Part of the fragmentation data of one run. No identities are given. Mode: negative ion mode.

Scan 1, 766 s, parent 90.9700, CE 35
50.0024 3
59.9659 1
72.9196 1
74.9896 8
90.9701 100

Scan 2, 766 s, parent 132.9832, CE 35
74.9926 9
93.0001 1
106.0398 1
132.9833 100

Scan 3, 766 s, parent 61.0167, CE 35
60.9919 100

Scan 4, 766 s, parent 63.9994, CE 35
57.0789 3
63.9995 100

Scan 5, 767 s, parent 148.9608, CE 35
74.9926 62
148.9609 100

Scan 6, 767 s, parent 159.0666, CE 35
61.9871 7
65.0133 29
74.9926 81
76.9162 4
76.9902 26
78.9176 100
85.0283 8
90.0086 5
90.9701 5
92.9659 5
93.0527 15
97.0282 6
97.0646 8
106.0399 42
115.0388 10
115.0753 11
118.0397 13
119.0478 8
132.0556 29
132.9833 33
134.9808 6
135.9817 27
144.0430 5
159.0666 46

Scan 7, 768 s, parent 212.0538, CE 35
63.9612 48
64.9690 100
92.0493 29
136.0426 21
141.0005 42
146.0965 39
148.1121 60
156.0115 21

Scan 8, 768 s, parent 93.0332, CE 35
61.9702 1
65.0133 5
65.0384 2
65.9972 2
66.0166 1
66.0337 1
73.0103 6
74.9896 2
90.9701 2
93.0333 100

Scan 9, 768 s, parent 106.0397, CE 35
59.9953 1
64.0180 11
65.0133 16
103.9192 1
106.0398 100

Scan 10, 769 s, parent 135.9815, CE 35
50.9727 4
63.9611 6
66.9289 4
67.0289 5
69.9575 5
75.9933 6
95.0241 4
96.0314 5
106.0398 5
107.8967 4
118.0398 7
135.9816 100

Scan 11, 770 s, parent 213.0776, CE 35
63.9612 10
64.9690 22
65.9684 1
66.9648 1
92.0493 4
93.0527 3
136.0429 3
137.0463 2
141.0006 4
142.0041 5
146.0966 1
147.0999 7
148.1123 1
149.1156 11
156.0115 2
157.0153 3
213.0780 100

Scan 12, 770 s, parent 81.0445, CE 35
62.9629 3
64.0180 4
65.0133 19
78.9578 30
81.0445 100

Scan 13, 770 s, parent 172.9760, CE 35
74.9926 47
90.9701 9
130.9995 4
132.0558 6
132.9832 100
146.0350 4
154.9466 13
154.9590 5
172.9760 82

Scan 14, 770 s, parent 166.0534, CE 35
74.9925 4
79.9561 46
80.9640 3
122.0316 2
124.0506 2
166.0535 100

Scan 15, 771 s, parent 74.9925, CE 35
74.9925 100

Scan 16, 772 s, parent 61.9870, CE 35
61.9871 100
61.9951 23

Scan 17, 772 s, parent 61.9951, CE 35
61.9871 100
61.9951 24

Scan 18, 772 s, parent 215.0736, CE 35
65.9570 10
66.9649 23
74.9925 2
92.0493 3
93.0527 4
132.9834 3
138.0387 3
139.0420 2
142.9964 3
143.9998 5
144.0080 4
147.0999 8
148.9610 12
149.1156 12
158.0073 1
159.0110 2
171.0191 1
174.9404 2
192.9511 1
192.9719 1
215.0737 100

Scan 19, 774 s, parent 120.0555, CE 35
61.9872 5
62.9813 2
65.0133 3
73.1081 2
79.0289 3
93.0082 2
105.0319 3
120.0556 100

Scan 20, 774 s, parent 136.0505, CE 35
63.9609 41
63.9821 28
64.0057 28
67.0288 36
75.9933 43
96.0315 25
118.0400 44
133.9838 52
136.0504 100

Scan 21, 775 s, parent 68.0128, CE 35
50.0024 37
65.9973 3
68.0129 100

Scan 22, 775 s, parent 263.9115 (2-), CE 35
60.9918 6
64.6104 5
70.2885 5
74.9926 8
122.5997 6
180.6135 5
202.9476 22
211.4644 7
211.7005 5
211.9629 6
214.8829 41
215.9371 56
216.4375 19
224.4544 9
224.9423 100
224.9536 15
225.4425 34
225.4534 6
226.9402 6
228.9269 23
229.4268 8
237.9324 72
238.4326 26
250.4350 7
250.9107 9
250.9220 63
251.4221 24
259.4285 16
259.9263 30
260.4276 14
263.9118 21
272.4179 6
272.9162 10
273.4171 7
376.8474 5
379.9336 6

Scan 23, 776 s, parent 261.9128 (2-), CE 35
59.1047 7
59.1539 6
60.9919 7
69.6715 6
69.6985 6
71.1176 6
74.9926 25
80.5296 7
107.8599 6
110.5047 6
119.2715 6
156.7404 6
186.0700 8
209.4537 8
215.9364 12
216.4376 9
222.9444 12
224.9429 16
226.9473 7
229.9333 7
231.9486 18
234.4883 6
235.9338 32
236.4326 10
244.9380 33
245.4402 6
248.9240 19
249.4241 12
257.9288 100
258.4294 34
261.9135 64
270.9185 40
271.4193 15
313.2416 7
329.8596 7
428.8847 11

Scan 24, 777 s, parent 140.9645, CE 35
63.9612 5
74.9926 100

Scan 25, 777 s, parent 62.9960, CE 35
62.9961 100

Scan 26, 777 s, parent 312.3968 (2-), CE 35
72.8496 9
79.5181 9
119.2540 9
127.3138 9
216.7724 16
216.7849 43
224.9536 17
225.4534 23
237.9432 39
238.4429 57
238.9429 28
247.9488 10
250.9329 78
251.4330 100
251.9326 31
259.9384 21
260.4384 24
260.9380 23
263.9224 33
264.4226 28
264.9219 15
272.9284 41
273.4289 71
273.9280 21
276.9127 11
285.9173 29
286.4186 51
286.9179 20
294.9239 12
295.4233 13
299.3963 10
304.9337 13
308.4126 14
308.9122 11
330.9149 18
348.9247 10

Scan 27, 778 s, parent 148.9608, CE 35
74.9926 59
148.9609 100

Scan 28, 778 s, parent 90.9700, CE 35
50.0024 3
64.9098 1
74.9895 8
83.8770 1
90.9701 100

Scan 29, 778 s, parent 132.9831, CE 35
74.9925 8
93.0001 1
132.9832 100

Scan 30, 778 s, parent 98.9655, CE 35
57.0444 64
63.0642 56
82.9527 100
83.9043 57

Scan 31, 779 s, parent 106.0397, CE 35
59.9953 1
64.0180 13
65.0132 16
79.0290 1
106.0398 100

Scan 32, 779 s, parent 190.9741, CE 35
74.9926 1
90.9702 1
132.9833 2
150.9585 1
164.9385 2
190.9742 100

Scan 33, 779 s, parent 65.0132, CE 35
57.0427 1
57.9945 1
65.0133 100

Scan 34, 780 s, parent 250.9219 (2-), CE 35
69.7117 9
74.9925 19
79.5112 9
79.5706 9
202.9473 29
203.4475 13
215.9368 75
216.4374 20
219.1267 33
224.4547 16
224.9303 13
224.9423 91
224.9535 38
225.4429 54
225.4536 14
225.9437 10
228.9265 24
229.4270 14
232.9521 16
233.9314 13
237.9041 9
237.9322 100
238.4324 34
246.9361 10
248.9656 9
250.9222 19
252.9662 9
259.9272 19
259.9525 10
268.9513 15
276.9425 82
283.8394 9
294.9522 16
379.1620 9
422.1399 9
496.3987 10

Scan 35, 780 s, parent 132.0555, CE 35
64.0181 6
65.0132 11
67.0289 46
71.0127 15
74.9926 36
77.0132 4
81.0446 15
88.0392 100
91.0289 78
93.0000 9
105.0446 25
115.0025 23
132.0556 69

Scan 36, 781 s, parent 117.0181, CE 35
73.0282 100
90.0085 7
99.0074 9
99.9245 12
117.0180 20

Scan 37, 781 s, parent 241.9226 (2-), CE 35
53.3013 9
58.9299 9
61.0930 10
64.1708 11
66.5777 10
69.0518 11
69.4222 12
74.9925 81
76.9219 11
92.7196 11
115.3969 11
123.6891 13
141.6418 10
163.9420 10
202.9541 29
215.9446 51
224.9429 18
224.9583 17
226.9177 16
228.4462 18
228.9053 15
228.9330 100
228.9445 29
229.4337 28
241.9227 98
250.9393 52
251.4405 13
256.0068 11
270.6746 12
298.2176 12
330.9358 22
370.4349 13
394.3371 15

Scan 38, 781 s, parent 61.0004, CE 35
60.9919 100

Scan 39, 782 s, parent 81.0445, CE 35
62.9629 2
64.0180 5
65.0133 19
78.9578 20
81.0446 100

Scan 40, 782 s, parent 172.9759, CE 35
74.9925 52
90.9701 10
132.9832 100
154.9464 16
172.9760 89

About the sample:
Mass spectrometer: Q Exactive
Dose: 90 nM
Material: marine particulate matter on filter
Latitude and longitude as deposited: 48.15 N, 123.01 W
Setting: Puget Sound seawater, 8 m depth, summer
Time: 0 hours
Method: HILIC negative mode DDA
Treatment: 13C7,15N-labelled homarine
Study: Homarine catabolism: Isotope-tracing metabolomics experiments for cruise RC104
